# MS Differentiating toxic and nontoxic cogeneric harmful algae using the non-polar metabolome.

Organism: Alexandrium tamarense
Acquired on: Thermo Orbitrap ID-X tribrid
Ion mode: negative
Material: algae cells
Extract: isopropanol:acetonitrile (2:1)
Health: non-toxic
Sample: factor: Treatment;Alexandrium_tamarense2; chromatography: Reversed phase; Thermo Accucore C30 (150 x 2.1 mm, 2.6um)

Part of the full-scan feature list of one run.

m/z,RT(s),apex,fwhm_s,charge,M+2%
1137.586,152,2.6e5,4,1,-
599.370,152,2.4e5,4,-,-
831.527,152,2.2e5,3,-,-
583.457,152,2.2e5,6,-,-
704.446,152,2.0e5,10,-,-
546.345,152,1.9e5,4,-,-
671.391,152,1.8e5,6,-,-
525.381,152,1.8e5,7,-,-
773.440,152,1.7e5,10,-,-
632.302,152,1.4e5,3,-,-
747.425,152,1.4e5,3,-,-
672.395,152,1.3e5,4,-,-
341.269,152,1.2e5,3,-,-
723.468,152,1.1e5,10,-,-
577.395,152,1.1e5,2,-,-
721.411,152,1.1e5,6,-,-
707.547,152,1.1e5,3,-,-
855.559,152,1.1e5,9,-,-
961.582,153,5.0e5,3,1,-
805.478,153,4.3e5,4,1,-
655.442,153,2.4e5,3,-,-
865.543,153,2.4e5,14,1,-
855.595,153,2.0e5,3,-,-
874.569,153,1.9e5,7,1,-
345.104,153,1.7e5,14,-,-
723.542,153,1.1e5,7,-,-
596.497,153,1.1e5,8,-,-
978.572,153,1.1e5,4,-,-
499.365,153,6.5e5,4,1,-
949.517,154,4.1e5,3,1,-
684.451,154,3.3e5,3,1,-
961.517,154,2.5e5,3,1,-
679.443,154,2.4e5,14,-,-
830.564,154,1.9e5,4,-,-
491.411,154,1.8e5,5,-,-
773.484,154,1.4e5,13,-,-
709.432,154,6.2e5,6,1,-
497.422,154,3.8e5,7,1,-
609.400,154,2.9e5,4,1,-
479.411,154,2.7e5,9,1,-
